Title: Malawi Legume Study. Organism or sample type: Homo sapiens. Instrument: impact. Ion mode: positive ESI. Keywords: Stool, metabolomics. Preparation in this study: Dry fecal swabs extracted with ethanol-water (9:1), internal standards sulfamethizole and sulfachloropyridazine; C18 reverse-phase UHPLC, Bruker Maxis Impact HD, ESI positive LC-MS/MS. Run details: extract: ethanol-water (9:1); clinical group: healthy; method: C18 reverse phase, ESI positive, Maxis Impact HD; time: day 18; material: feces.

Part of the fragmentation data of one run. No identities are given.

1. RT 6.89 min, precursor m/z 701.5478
124.999/4%
146.982/4%
164.007/3%
184.073/100%
185.078/9%
516.457/2%
560.512/6%
562.493/2%
564.532/5%
640.488/4%
695.445/2%
699.499/4%
699.542/5%
701.541/13%

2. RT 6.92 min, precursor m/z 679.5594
184.045/5%
184.074/90%
185.075/13%
266.285/3%
312.293/4%
326.309/7%
520.503/6%
536.504/10%
537.491/26%
538.521/100%
539.522/39%
540.523/9%
676.554/8%
677.568/19%

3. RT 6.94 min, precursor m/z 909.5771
153.057/7%
217.049/7%
281.995/10%
286.989/7%
339.023/6%
388.050/7%
418.266/8%
427.946/8%
638.466/6%
718.180/9%
863.586/24%
873.224/8%
906.628/16%
909.581/100%

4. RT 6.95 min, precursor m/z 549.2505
104.106/14%
405.202/14%
407.211/8%
421.239/10%
434.213/10%
461.186/8%
487.289/16%
494.275/9%
520.250/9%
521.265/16%
546.331/11%
546.370/21%
547.365/14%
549.253/100%

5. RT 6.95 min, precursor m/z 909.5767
87.043/14%
263.238/6%
283.044/6%
291.202/7%
368.950/6%
404.931/7%
428.185/8%
587.280/6%
708.457/7%
863.565/6%
887.346/6%
905.616/12%
906.649/6%
909.575/100%

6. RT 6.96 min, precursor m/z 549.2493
175.133/15%
177.020/11%
233.181/11%
341.301/11%
405.211/12%
420.225/16%
433.200/35%
487.282/21%
488.292/11%
521.258/30%
522.261/18%
546.349/74%
547.361/40%
549.252/100%

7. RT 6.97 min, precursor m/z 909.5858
88.050/10%
203.126/7%
262.170/5%
335.195/7%
411.209/6%
472.326/7%
610.069/5%
805.515/6%
863.558/8%
864.571/8%
905.563/6%
905.618/10%
906.629/7%
909.580/100%

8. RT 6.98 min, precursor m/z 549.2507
104.105/19%
166.059/11%
299.673/10%
372.818/10%
420.233/14%
447.227/10%
461.269/12%
487.275/12%
488.243/11%
488.323/10%
521.259/10%
546.358/44%
547.339/23%
549.253/100%

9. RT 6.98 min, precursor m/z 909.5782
87.042/13%
159.143/6%
174.142/8%
201.015/5%
317.062/6%
541.915/6%
552.558/6%
573.893/7%
645.477/5%
704.835/6%
723.014/7%
864.561/7%
905.607/14%
909.583/100%

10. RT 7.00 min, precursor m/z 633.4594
123.115/8%
134.087/9%
184.078/12%
285.256/9%
297.933/9%
373.982/9%
412.019/9%
494.268/8%
494.488/46%
495.499/23%
559.463/8%
616.477/8%
631.451/8%
633.456/100%

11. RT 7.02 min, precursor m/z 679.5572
184.074/76%
185.074/7%
266.283/9%
284.298/3%
308.294/8%
326.308/9%
520.506/7%
536.502/4%
537.486/20%
538.519/100%
539.522/35%
540.522/7%
676.552/4%
677.560/14%

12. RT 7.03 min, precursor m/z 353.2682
77.006/3%
109.102/4%
131.087/4%
148.090/4%
157.089/5%
184.071/8%
190.110/4%
220.027/5%
264.264/8%
333.312/4%
338.338/5%
349.784/4%
351.232/8%
353.266/100%

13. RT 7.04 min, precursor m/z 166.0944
80.944/6%
82.067/5%
84.040/4%
107.062/7%
124.086/100%
125.070/7%
125.986/4%
139.092/5%
147.091/5%
149.073/10%
164.110/10%
166.098/74%

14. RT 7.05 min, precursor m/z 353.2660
98.095/3%
127.059/3%
133.103/3%
141.168/4%
184.073/13%
235.135/3%
239.239/3%
264.260/3%
265.269/3%
271.166/3%
331.305/7%
351.165/3%
351.226/4%
353.267/100%

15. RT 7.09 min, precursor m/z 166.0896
84.044/5%
107.059/3%
121.074/5%
122.078/5%
124.088/100%
125.081/5%
126.076/3%

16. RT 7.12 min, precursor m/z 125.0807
107.061/100%
108.055/77%
114.974/90%

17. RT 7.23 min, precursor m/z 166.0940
107.058/3%
110.070/4%
124.055/3%
124.087/55%
125.091/5%
138.989/4%
148.090/4%
166.098/100%

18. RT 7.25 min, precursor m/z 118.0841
83.017/3%
100.113/11%
118.086/100%

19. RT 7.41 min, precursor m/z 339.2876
83.053/4%
83.084/3%
86.098/3%
97.099/5%
125.099/2%
184.074/8%
243.046/3%
267.289/2%
305.316/2%
337.104/100%
337.150/4%
337.230/3%
337.280/5%
339.286/59%

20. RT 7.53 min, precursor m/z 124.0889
83.064/1%
84.068/1%
107.059/1%
124.087/100%

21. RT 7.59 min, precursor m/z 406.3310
85.030/13%
95.084/8%
149.017/7%
155.009/9%
181.103/11%
223.100/9%
260.180/9%
321.119/7%
333.189/8%
342.969/11%
347.171/10%
360.320/34%
391.284/10%
406.328/100%

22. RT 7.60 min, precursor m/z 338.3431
81.067/51%
111.115/41%
124.992/51%
149.075/46%
167.126/31%
184.076/93%
192.126/39%
213.113/31%
239.229/34%
296.163/39%
306.124/39%
322.353/40%
336.081/33%
338.345/100%

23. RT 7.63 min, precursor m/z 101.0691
100.113/23%
101.045/10%
101.071/100%
101.109/5%

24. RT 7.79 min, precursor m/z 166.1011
80.947/2%
84.045/2%
85.041/3%
124.087/80%
125.086/5%
138.051/3%
148.086/4%
149.071/3%
150.068/2%
151.107/3%
166.098/100%

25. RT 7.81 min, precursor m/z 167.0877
82.945/5%
85.039/7%
120.055/5%
124.088/100%
125.077/9%
126.072/5%
148.087/13%
149.087/4%
150.069/5%

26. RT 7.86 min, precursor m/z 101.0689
83.081/6%
84.089/5%
88.025/4%
93.057/4%
101.071/100%

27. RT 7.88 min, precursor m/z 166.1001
82.941/5%
83.062/5%
84.039/4%
84.078/3%
84.960/3%
124.055/4%
124.086/63%
125.077/9%
148.089/8%
149.077/5%
150.063/2%
151.014/2%
166.098/100%

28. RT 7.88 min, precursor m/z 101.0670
83.084/17%
101.070/100%

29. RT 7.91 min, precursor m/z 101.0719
83.080/5%
101.071/100%

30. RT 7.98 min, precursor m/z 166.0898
82.024/7%
106.041/2%
120.081/6%
124.087/100%
125.073/12%
125.086/11%
138.066/3%
147.094/5%
149.059/3%
149.092/3%
150.065/3%

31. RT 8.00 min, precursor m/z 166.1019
81.040/4%
83.061/3%
84.045/6%
85.042/5%
94.072/3%
107.059/7%
124.087/100%
125.073/10%
125.085/14%
126.074/3%
148.087/4%
150.065/10%

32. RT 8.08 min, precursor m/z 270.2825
99.078/5%
140.143/4%
144.141/6%
160.088/4%
171.072/5%
184.892/5%
204.128/6%
205.132/5%
230.065/6%
230.143/13%
231.123/12%
236.095/6%
242.146/4%
270.280/100%

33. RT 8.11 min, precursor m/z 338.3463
150.108/22%
195.102/27%
197.047/34%
220.869/24%
236.239/26%
243.253/28%
252.881/31%
253.110/22%
256.263/100%
277.876/31%
298.306/59%
318.301/23%
336.185/43%
338.346/32%

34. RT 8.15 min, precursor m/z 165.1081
81.042/5%
107.059/8%
120.037/9%
124.087/100%
125.074/11%
138.106/4%
148.086/9%
149.072/5%

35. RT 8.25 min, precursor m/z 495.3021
87.046/10%
101.073/8%
177.084/6%
178.016/6%
183.065/10%
184.891/11%
226.956/8%
229.903/7%
271.059/7%
297.140/7%
418.979/7%
466.312/6%
493.222/8%
495.305/100%

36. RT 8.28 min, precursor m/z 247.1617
124.087/100%
125.090/21%
148.089/16%
165.115/27%
184.888/6%
191.989/10%
206.137/5%
206.160/15%
230.140/14%

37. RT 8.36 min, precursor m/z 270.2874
95.085/16%
133.076/25%
148.088/17%
190.062/20%
202.043/24%
213.082/14%
230.147/100%
231.121/16%
244.079/19%
248.917/17%
258.092/21%

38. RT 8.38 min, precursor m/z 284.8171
80.948/100%
84.082/39%
148.978/63%
169.195/88%
179.175/46%
243.889/46%
245.154/41%
266.959/44%
283.162/49%
283.271/71%

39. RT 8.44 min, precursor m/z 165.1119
81.040/11%
96.084/6%
105.044/8%
107.062/5%
108.052/4%
121.049/4%
123.093/11%
124.088/100%
125.073/9%
125.117/6%
139.016/5%
139.116/6%
148.089/26%

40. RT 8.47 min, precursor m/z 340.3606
75.059/3%
80.948/3%
85.103/4%
177.117/3%
184.079/4%
215.089/4%
281.169/4%
282.093/3%
338.072/5%
338.113/19%
338.200/7%
338.273/4%
338.342/7%
340.362/100%

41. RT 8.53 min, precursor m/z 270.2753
85.104/7%
87.975/5%
88.076/5%
133.079/5%
148.085/8%
151.001/5%
183.120/6%
189.977/5%
213.117/5%
230.139/22%
231.115/5%
232.127/5%
268.701/5%
270.279/100%

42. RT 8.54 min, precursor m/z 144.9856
85.038/12%
91.965/2%
103.954/2%
104.042/3%
121.944/7%
121.965/100%
123.962/5%
131.962/8%
144.982/31%

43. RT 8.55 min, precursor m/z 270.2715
161.095/29%
229.113/26%
230.140/100%
240.110/35%
241.020/32%

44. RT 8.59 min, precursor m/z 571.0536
99.080/17%
117.090/14%
147.011/14%
157.106/13%
169.035/13%
175.140/13%
184.885/15%
300.285/38%
346.792/16%
389.252/17%
551.526/14%
568.573/49%
569.330/23%
571.051/100%

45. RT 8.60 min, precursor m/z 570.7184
81.029/9%
117.090/8%
186.125/10%
215.147/12%
233.025/12%
244.161/15%
252.265/6%
283.283/11%
300.284/10%
301.295/7%
313.200/14%
371.232/6%
568.563/33%
570.717/100%

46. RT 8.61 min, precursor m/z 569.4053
95.085/38%
152.969/40%
153.113/43%
169.035/41%
175.130/51%
186.134/48%
248.161/48%
264.264/43%
300.291/100%
409.766/34%
480.482/42%
524.399/43%
525.853/34%
567.365/37%

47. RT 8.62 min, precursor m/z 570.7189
81.030/13%
117.089/13%
118.096/9%
175.136/14%
184.885/11%
186.125/16%
215.140/11%
244.170/13%
273.177/8%
283.279/9%
300.285/13%
369.002/14%
568.566/44%
570.717/100%

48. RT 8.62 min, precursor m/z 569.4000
80.966/48%
81.030/61%
115.076/44%
117.091/64%
137.106/50%
186.124/66%
203.051/43%
282.274/100%
300.287/85%
302.198/71%
310.310/46%
389.256/44%
489.585/46%
567.705/48%

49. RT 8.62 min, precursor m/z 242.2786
90.977/7%
130.948/9%
169.084/8%
170.078/7%
184.887/22%
198.078/6%
202.085/9%
220.998/9%
228.153/6%
242.281/100%

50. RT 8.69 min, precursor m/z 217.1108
80.947/100%
90.975/76%
162.091/25%
175.101/59%
176.093/20%
179.096/40%
191.123/24%

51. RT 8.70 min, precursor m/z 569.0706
117.090/68%
215.148/89%
216.147/73%
281.298/54%
282.282/87%
291.226/49%
300.295/100%
305.867/55%
310.309/65%
338.694/51%
352.802/49%
437.208/48%
438.282/52%
505.329/59%

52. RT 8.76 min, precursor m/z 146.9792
104.044/7%
123.964/100%
130.025/5%
133.960/11%
146.980/47%

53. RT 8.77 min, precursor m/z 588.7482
81.030/47%
117.092/100%
158.967/38%
161.101/40%
186.093/44%
186.127/89%
244.169/35%
248.160/60%
343.165/37%
354.932/37%
409.415/40%
417.229/43%
505.347/41%
585.631/37%

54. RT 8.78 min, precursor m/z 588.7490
81.028/27%
117.092/53%
175.133/24%
186.124/100%
233.183/23%
244.120/13%
244.169/46%
273.188/22%
291.193/15%
302.206/13%
352.804/13%
487.321/13%
585.514/13%
585.891/20%

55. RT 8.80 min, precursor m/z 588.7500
81.031/100%
117.091/85%
168.037/48%
186.117/85%
206.145/38%
244.121/38%
244.171/63%
273.188/56%
380.245/53%
400.243/45%
467.836/34%
529.723/33%
561.361/37%
583.388/33%

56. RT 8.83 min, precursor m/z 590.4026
81.030/6%
117.089/13%
175.135/4%
215.141/6%
244.169/5%
247.824/8%
273.185/8%
305.872/4%
313.200/4%
531.832/3%
587.549/90%
588.550/44%
588.889/5%
590.399/100%

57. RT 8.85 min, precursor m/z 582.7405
81.030/64%
87.042/78%
117.093/83%
157.102/93%
175.131/84%
186.122/100%
233.176/99%
244.164/75%
279.196/49%
281.303/67%
282.199/71%
282.278/74%
302.201/81%
413.172/58%

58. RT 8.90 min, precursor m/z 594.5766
236.240/17%
252.874/14%
254.251/18%
258.885/13%
264.269/100%
265.275/21%
282.276/12%
368.955/10%
430.913/13%
558.574/13%
576.572/43%
577.575/28%
591.074/25%
591.409/20%

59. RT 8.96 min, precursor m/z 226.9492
90.976/100%
148.087/5%
158.968/24%
169.032/5%
184.889/7%
186.098/7%
190.017/5%
225.137/8%

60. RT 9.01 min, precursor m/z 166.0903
80.945/5%
83.052/2%
84.043/4%
96.090/2%
107.060/5%
124.086/100%
125.081/6%
125.106/2%
142.969/2%
148.085/6%
149.082/3%
